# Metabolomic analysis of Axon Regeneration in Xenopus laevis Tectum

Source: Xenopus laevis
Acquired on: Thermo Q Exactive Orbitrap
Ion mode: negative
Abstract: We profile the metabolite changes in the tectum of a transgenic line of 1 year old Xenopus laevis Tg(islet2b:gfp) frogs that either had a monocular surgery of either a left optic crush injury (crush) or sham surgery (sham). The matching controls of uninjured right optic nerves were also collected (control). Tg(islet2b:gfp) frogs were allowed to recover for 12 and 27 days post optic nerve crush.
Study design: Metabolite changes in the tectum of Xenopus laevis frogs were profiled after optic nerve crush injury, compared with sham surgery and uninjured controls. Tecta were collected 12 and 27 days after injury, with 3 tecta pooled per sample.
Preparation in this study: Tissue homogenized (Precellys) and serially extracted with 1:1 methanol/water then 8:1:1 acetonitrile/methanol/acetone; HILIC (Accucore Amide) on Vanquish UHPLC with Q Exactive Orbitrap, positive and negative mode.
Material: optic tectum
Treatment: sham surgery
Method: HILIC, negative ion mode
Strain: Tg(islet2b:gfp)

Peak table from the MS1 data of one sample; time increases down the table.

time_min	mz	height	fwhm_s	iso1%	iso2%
0.81	91.0042	6.1e3	9	-	-
0.81	119.9459	5.9e3	10	-	-
0.81	224.8267	5.9e3	8	-	-
0.81	222.8112	5.9e3	13	-	-
0.81	249.9423	5.9e3	12	-	-
0.81	153.8678	5.8e3	10	-	-
0.81	206.8398	5.7e3	8	-	-
0.81	170.9435	5.6e3	9	-	-
0.81	258.8191	5.6e3	14	-	-
0.81	180.8780	5.5e3	6	-	-
0.81	159.8593	5.5e3	8	-	-
0.81	261.8134	5.3e3	9	-	-
0.81	221.8522	5.2e3	10	-	-
0.81	245.7524	5.1e3	16	-	-
0.81	454.6768	5.0e3	7	-	-
0.81	194.9238	4.7e3	10	-	-
0.81	267.8483	4.7e3	9	-	-
0.81	181.8993	4.6e3	10	-	-
0.81	94.9239	4.6e3	5	-	-
0.81	87.7299	4.6e3	6	-	-
0.81	178.9037	4.5e3	5	-	-
0.81	125.8720	4.3e3	6	-	-
0.81	90.9951	4.2e3	9	-	-
0.81	164.8327	3.9e3	5	-	-
0.81	418.6056	3.8e3	6	-	-
0.81	219.8551	3.5e3	16	-	-
0.81	219.8451	3.5e3	10	-	-
0.81	207.9182	3.4e3	16	-	-
0.81	232.9318	3.4e3	6	-	-
0.81	508.7237	3.4e3	9	-	-
0.81	450.6828	2.5e3	6	-	-
0.81	135.0303	2.2e3	9	-	-
0.81	992.6390	2.1e3	9	-	-
0.81	91.0074	1.6e3	10	-	-
0.81	126.9793	1.6e3	5	-	-
0.83	199.7983	4.7e3	15	-	-
0.85	231.9316	3.2e4	12	-	-
0.85	82.9529	2.8e4	6	-	-
0.85	197.8026	2.7e4	15	-	-
0.85	93.0067	2.7e4	6	-	-
0.85	187.0414	1.9e4	14	-	-
0.85	245.9474	9.1e3	12	-	-
0.85	160.8380	8.7e3	7	-	-
0.85	84.9499	8.5e3	10	-	-
0.85	333.7998	6.4e3	6	-	-
0.85	267.9532	6.2e3	14	-	-
0.85	186.0450	6.1e3	7	-	-
0.85	490.0721	5.9e3	7	-	-
0.85	171.8703	5.9e3	9	-	-
0.85	335.7968	5.8e3	9	-	-
0.85	197.8368	4.8e3	6	-	-
0.85	185.8651	4.6e3	16	-	-
0.85	197.7979	3.8e3	17	-	-
0.85	510.7024	3.6e3	10	-	-
0.85	208.9342	3.2e3	6	-	-
0.85	506.7267	3.2e3	7	-	-
0.85	206.7889	2.4e3	22	-	-
0.85	510.7209	2.1e3	5	-	-
0.85	199.8353	1.5e3	12	-	-
0.87	265.1482	6.9e3	8	-	-
0.90	168.8355	1.6e3	22	-	-
0.94	139.0009	8.2e3	4	-	-
0.95	82.9706	2.2e4	14	-	-
0.97	197.8028	3.1e4	13	-	-
0.97	195.8067	2.3e4	6	-	-
0.97	197.8126	2.3e4	6	-	-
0.97	195.8057	2.3e4	14	-	-
0.97	195.8153	1.6e4	4	-	-
0.97	199.7997	1.3e4	18	-	-
0.97	126.9040	1.2e4	5	-	-
0.97	289.7439	1.1e4	10	-	-
0.97	287.7468	9.1e3	13	-	-
0.97	195.8169	7.6e3	10	-	-
0.97	488.0751	6.4e3	5	-	-
0.97	171.8703	5.7e3	6	-	-
0.97	200.1188	4.1e3	7	-	-
0.97	182.9963	3.3e3	4	-	-
0.97	224.9709	2.7e3	4	-	-
0.97	170.8325	2.6e3	15	-	-
0.97	464.0748	2.6e3	14	-	-
0.97	466.0718	2.5e3	15	-	-
0.99	112.9865	1.2e4	6	-	-
0.99	87.7304	2.5e3	15	-	-
1.01	137.0082	3.5e4	4	-	-
1.01	421.2271	3.4e4	5	22	-
1.01	163.8387	3.0e4	6	-	-
1.01	186.0014	3.0e4	5	-	-
1.01	146.9378	2.6e4	5	-	-
1.01	138.8592	1.9e4	4	-	-
1.01	161.8491	1.7e4	5	-	-
1.01	163.8462	1.6e4	5	-	-
1.01	182.8961	1.5e4	6	-	-
1.01	235.9260	1.4e4	5	-	-
1.01	189.9310	1.4e4	4	-	-
1.01	226.8012	1.3e4	13	-	-
1.01	316.9481	1.3e4	5	-	-
1.01	126.8800	1.3e4	5	-	-
1.01	157.8702	1.2e4	5	-	-
1.01	258.9160	1.2e4	6	-	-
1.01	157.8622	1.1e4	5	-	-
1.01	128.8771	1.1e4	5	-	-
1.01	136.9089	1.0e4	5	-	-
1.01	238.8582	9.1e3	4	-	-
1.01	264.9346	8.5e3	5	-	-
1.01	129.9748	8.3e3	5	-	-
1.01	311.1690	8.3e3	6	-	-
1.01	93.0067	8.2e3	6	-	-
1.01	325.1846	8.2e3	5	-	-
1.01	211.8305	8.0e3	6	-	-
1.01	192.9284	7.9e3	5	-	-
1.01	196.9465	7.4e3	6	-	-
1.01	185.8651	7.0e3	5	-	-
1.01	159.8593	6.2e3	6	-	-
1.01	208.8369	6.2e3	6	-	-
1.01	384.9360	5.7e3	5	-	-
1.01	223.7983	5.1e3	4	-	-
1.01	217.8653	5.0e3	7	-	-
1.01	230.7662	4.7e3	21	-	-
1.01	240.8553	4.2e3	6	-	-
1.01	165.8432	4.1e3	6	-	-
1.01	291.7409	3.3e3	8	-	-
1.01	127.8690	3.1e3	10	-	-
1.01	122.9747	2.6e3	9	-	-
1.01	112.9523	2.3e3	7	-	-
1.01	468.8972	2.1e3	8	-	-
1.01	316.7392	1.7e3	12	-	-
1.01	195.8835	1.6e3	8	-	-
1.06	87.7257	2.2e3	7	-	-
1.11	248.9606	3.9e4	4	-	-
1.11	137.0082	3.3e4	4	-	-
1.11	421.2271	3.1e4	4	-	-
1.11	128.9586	3.1e4	4	-	-
1.11	259.8164	2.6e4	4	-	-
1.11	186.0014	2.6e4	4	-	-
1.11	180.8991	2.6e4	4	-	-
1.11	112.9823	1.4e4	13	-	-
1.11	316.9482	1.3e4	4	-	-
1.11	116.9275	1.2e4	4	-	-
1.11	129.9748	1.2e4	4	-	-
1.11	161.8491	1.0e4	4	-	-
1.11	159.8444	9.9e3	5	-	-
1.11	325.1848	9.3e3	4	-	-
1.11	146.9378	9.2e3	4	-	-
1.11	235.9261	9.2e3	4	-	-
1.11	189.9311	8.6e3	4	-	-
1.11	196.9465	8.1e3	4	-	-
1.11	170.9436	6.9e3	5	-	-
1.11	245.9474	6.6e3	9	-	-
1.11	179.9021	6.6e3	5	-	-
1.11	332.0912	6.6e3	10	-	-
1.11	311.1690	6.4e3	4	-	-
1.11	314.1125	6.0e3	5	-	-
1.11	136.9088	4.8e3	6	-	-
1.11	265.8513	3.4e3	4	-	-
1.11	208.8397	3.0e3	17	-	-
1.11	195.7825	2.8e3	13	-	-
1.11	288.0879	2.8e3	31	-	-
1.11	112.9963	2.7e3	16	-	-
1.11	112.9716	2.6e3	10	-	-
1.13	87.7325	2.4e3	9	-	-
1.13	91.8757	1.5e3	27	-	-
1.20	172.8673	3.7e4	4	-	-
1.20	148.0066	3.7e4	4	-	-
1.20	82.9707	3.1e4	7	-	-
1.20	138.8592	3.1e4	4	-	-
1.20	259.8165	2.8e4	4	-	-
1.20	157.8716	2.6e4	3	-	-
1.20	224.8033	2.6e4	4	-	-
1.20	197.8126	2.5e4	5	-	-
1.20	218.8170	2.5e4	4	-	-
1.20	220.8141	2.3e4	4	-	-
1.20	203.8440	2.2e4	4	-	-
1.20	129.9748	2.2e4	4	-	-
1.20	161.8492	2.0e4	4	-	-
1.20	163.8462	1.9e4	4	-	-
1.20	146.9378	1.9e4	6	-	-
1.20	231.9317	1.9e4	4	-	-
1.20	316.9483	1.8e4	4	-	-
1.20	235.9262	1.7e4	4	-	-
1.20	93.0068	1.6e4	4	-	-
1.20	196.9467	1.6e4	5	-	-
1.20	264.9348	1.5e4	7	-	-
1.20	189.9311	1.4e4	5	-	-
1.20	157.8623	1.4e4	4	-	-
1.20	102.9557	1.3e4	4	-	-
1.20	258.9161	1.2e4	5	-	-
1.20	157.8704	1.2e4	4	-	-
1.20	126.8800	1.1e4	5	-	-
1.20	116.9275	1.1e4	4	-	-
1.20	192.9285	1.1e4	6	-	-
1.20	185.8652	1.0e4	4	-	-
1.20	170.9436	1.0e4	7	-	-
1.20	159.8687	1.0e4	4	-	-
1.20	325.1847	9.8e3	5	-	-
1.20	211.8306	9.8e3	4	-	-
1.20	311.1691	9.6e3	6	-	-
1.20	384.9360	9.5e3	9	-	-
1.20	176.8167	8.1e3	4	-	-
1.20	248.8872	8.0e3	5	-	-
1.20	215.8683	7.9e3	4	-	-
1.20	253.8270	7.8e3	13	-	-
1.20	210.8837	7.7e3	4	-	-
1.20	222.8112	7.7e3	5	-	-
1.20	256.8221	7.6e3	6	-	-
1.20	238.8583	7.6e3	4	-	-
1.20	332.9224	7.4e3	4	-	-
1.20	256.0497	7.3e3	4	-	-
1.20	178.8148	7.3e3	4	-	-
1.20	169.8733	7.0e3	4	-	-
1.20	179.9022	6.8e3	4	-	-
1.20	258.8191	6.7e3	5	-	-
1.20	115.0026	6.7e3	4	-	-
1.20	197.9629	6.3e3	4	-	-
1.20	159.8593	5.9e3	12	-	-
1.20	105.9593	5.8e3	19	-	-
1.20	217.8653	5.5e3	4	-	-
1.20	144.9225	5.5e3	19	-	-
1.20	221.8522	5.4e3	3	-	-
1.20	219.8551	5.3e3	4	-	-
1.20	165.8433	5.1e3	6	-	-
1.20	152.9247	4.9e3	6	-	-
1.20	108.9345	4.5e3	10	-	-
1.20	789.5726	4.4e3	3	-	-
1.20	240.8553	4.3e3	17	-	-
1.20	181.8993	4.0e3	17	-	-
1.20	332.1233	4.0e3	13	-	-
1.20	125.8721	3.8e3	5	-	-
1.20	194.9238	3.5e3	10	-	-
1.20	87.7300	3.2e3	14	-	-
1.20	181.8373	2.7e3	13	-	-
1.20	87.7290	2.3e3	17	-	-
1.20	258.0468	1.6e3	8	-	-
1.20	199.8343	1.5e3	8	-	-
1.25	166.8324	4.7e3	5	-	-
1.25	160.8383	3.1e3	14	-	-
1.27	191.8546	1.5e4	3	-	-
1.27	138.0046	6.1e3	10	-	-
1.29	259.8165	2.6e4	4	-	-
1.29	137.0082	1.8e4	4	-	-
1.29	128.9585	1.7e4	4	-	-
1.29	157.8717	1.6e4	10	-	-
1.29	199.7996	1.4e4	5	-	-
1.29	141.8671	1.1e4	4	-	-
1.29	110.9746	1.1e4	5	-	-
1.29	159.8779	1.1e4	4	-	-
1.29	175.9806	8.0e3	5	-	-
1.29	161.8750	7.5e3	3	-	-
1.29	258.8192	6.3e3	7	-	-
1.29	200.1189	5.9e3	4	-	-
1.29	413.6502	4.6e3	23	-	-
1.29	179.8412	4.5e3	6	-	-
1.29	220.8343	4.2e3	8	-	-
1.29	454.6770	2.6e3	39	-	-
1.29	169.8345	2.0e3	9	-	-
1.29	112.1209	1.4e3	15	-	-
1.29	134.8936	1.4e3	15	-	-
1.32	228.8209	1.4e3	10	-	-
1.39	502.7141	3.9e3	6	-	-
1.39	81.9770	2.1e3	15	-	-
1.39	228.7986	1.9e3	4	-	-
1.39	456.6739	1.5e3	30	-	-
1.41	179.8633	2.3e3	24	-	-
1.41	87.7297	2.1e3	21	-	-
1.41	259.0012	1.6e3	16	-	-
1.43	197.8028	2.4e4	9	-	-
1.43	159.8779	1.1e4	4	-	-
1.43	161.8491	1.0e4	4	-	-
1.43	177.8442	8.1e3	6	-	-
1.43	157.8623	6.4e3	5	-	-
1.43	190.8580	5.9e3	5	-	-
1.43	121.9430	4.1e3	25	-	-
1.43	159.8592	3.9e3	7	-	-
1.43	232.8586	3.8e3	17	-	-
1.43	159.8444	3.7e3	5	-	-
1.43	196.8924	2.8e3	10	-	-
1.43	415.6473	2.4e3	9	-	-
1.43	122.8930	2.4e3	15	-	-
1.43	199.8349	1.5e3	20	-	-
1.43	488.0751	1.5e3	7	-	-
1.43	127.8690	1.5e3	26	-	-
1.44	191.8546	4.0e4	5	-	-
1.44	186.0014	3.9e4	7	-	-
1.44	128.9585	3.5e4	7	-	-
1.44	129.9748	3.3e4	4	-	-
1.44	146.9651	3.3e4	7	-	-
1.44	248.9605	3.2e4	4	-	-
1.44	241.8989	2.6e4	5	-	-
1.44	185.8651	2.6e4	6	-	-
1.44	180.8990	2.0e4	4	-	-
1.44	157.8716	1.7e4	4	-	-
1.44	226.8237	1.7e4	10	-	-
1.44	243.8994	1.6e4	4	-	-
1.44	119.9459	1.6e4	4	-	-
1.44	231.9315	1.5e4	4	-	-
1.44	102.9557	1.5e4	7	-	-
1.44	316.9480	1.4e4	7	-	-
1.44	197.8893	1.2e4	10	-	-
1.44	142.8957	1.0e4	21	-	-
1.44	196.9465	1.0e4	9	-	-
1.44	189.9310	1.0e4	4	-	-
1.44	212.8843	9.8e3	4	-	-
1.44	141.8671	9.2e3	5	-	-
1.44	213.8828	9.2e3	6	-	-
1.44	197.9627	9.2e3	14	-	-
1.44	245.8949	8.5e3	3	-	-
1.44	163.8462	8.4e3	4	-	-
1.44	186.8971	8.1e3	8	-	-
1.44	146.9377	7.9e3	5	-	-
1.44	161.8749	7.6e3	6	-	-
1.44	179.8414	7.3e3	5	-	-
1.44	124.9830	7.3e3	13	-	-
1.44	332.9223	7.2e3	6	-	-
1.44	311.1690	6.9e3	5	-	-
1.44	186.8636	6.8e3	5	-	-
1.44	143.8642	6.6e3	5	-	-
1.44	277.1308	6.5e3	7	-	-
1.44	384.9360	6.1e3	4	-	-
1.44	249.0994	5.9e3	6	-	-
1.44	126.8799	4.9e3	7	-	-
1.44	165.0185	4.9e3	6	-	-
1.44	245.9473	4.7e3	14	-	-
1.44	115.0026	4.6e3	9	-	-
1.44	181.8367	4.4e3	6	-	-
1.44	159.8860	4.4e3	13	-	-
1.44	265.8511	4.2e3	9	-	-
1.44	177.0124	3.8e3	7	-	-
1.44	265.8774	3.6e3	9	-	-
1.44	199.8864	3.5e3	20	-	-
1.44	240.9020	3.5e3	7	-	-
1.44	130.9568	3.4e3	7	-	-
1.44	165.8358	3.2e3	15	-	-
1.44	181.8992	2.8e3	10	-	-
1.44	206.9214	2.8e3	22	-	-
1.44	87.7312	2.7e3	21	-	-
1.44	234.8556	2.6e3	14	-	-
1.44	297.1533	2.5e3	10	-	-
1.44	210.0252	2.4e3	20	-	-
1.44	226.9090	2.3e3	8	-	-
1.44	156.0559	2.2e3	15	-	-
1.44	282.8413	2.0e3	10	-	-
1.44	260.8161	2.0e3	24	-	-
1.44	247.8907	1.7e3	14	-	-
1.46	789.5593	2.8e3	20	-	-
1.50	195.8057	1.7e4	12	-	-
1.50	195.8158	1.2e4	9	-	-
1.50	105.9593	8.0e3	17	-	-
1.50	159.8686	6.8e3	17	-	-
1.50	195.8176	5.3e3	6	-	-
1.50	145.9488	4.4e3	9	-	-
1.50	118.0135	4.3e3	16	-	-
1.50	411.6533	3.8e3	22	-	-
1.50	188.9326	3.4e3	25	-	-
1.50	193.0349	3.3e3	17	-	-
1.50	339.2002	3.3e3	15	-	-
1.50	236.0807	3.2e3	36	-	-
1.50	117.0182	2.8e3	9	-	-
1.50	172.9406	2.8e3	9	-	-
1.50	265.9509	2.7e3	14	-	-
1.50	94.9238	2.2e3	16	-	-
1.50	297.8694	2.2e3	19	-	-
1.50	168.8862	2.2e3	10	-	-
1.50	174.8642	2.1e3	10	-	-
1.50	121.0033	2.0e3	15	-	-
1.50	197.8815	1.7e3	9	-	-
1.51	197.7807	2.0e3	7	-	-
1.51	508.7237	1.5e3	32	-	-
1.55	197.8122	1.9e4	26	-	-
1.55	162.8409	4.3e3	7	-	-
1.55	250.1117	2.1e3	21	-	-
1.56	172.0908	2.3e3	19	-	-
1.56	216.8839	1.7e3	9	-	-
1.58	171.8313	3.5e3	14	-	-
1.60	102.9557	1.6e4	6	-	-
1.60	183.0060	6.7e3	15	-	-
1.60	311.1690	6.5e3	15	-	-
1.60	104.9527	4.9e3	17	-	-
1.60	160.0221	4.8e3	20	-	-
1.60	118.9297	3.8e3	14	-	-
1.60	221.8522	3.5e3	14	-	-
1.60	88.0028	3.2e3	18	-	-
1.60	267.8483	3.1e3	15	-	-
1.60	389.1207	2.7e3	12	-	-
1.60	288.0867	2.3e3	12	-	-
1.60	209.9186	2.3e3	16	-	-
1.60	299.8664	2.1e3	17	-	-
1.60	87.7281	2.0e3	18	-	-
1.60	100.9037	1.9e3	9	-	-
1.60	187.0048	1.8e3	19	-	-
1.62	148.9517	9.6e3	4	-	-
1.65	248.9606	3.6e4	4	-	-
1.65	137.0082	3.4e4	6	-	-
1.65	129.9748	2.6e4	8	-	-
1.65	157.8716	2.3e4	6	-	-
1.65	197.8028	1.9e4	14	-	-
1.65	180.8991	1.9e4	7	-	-
1.65	164.0040	1.6e4	28	-	-
1.65	316.9482	1.5e4	8	-	-
1.65	161.8416	1.4e4	8	-	-
1.65	119.9459	1.2e4	4	-	-
1.65	264.9347	1.1e4	7	-	-
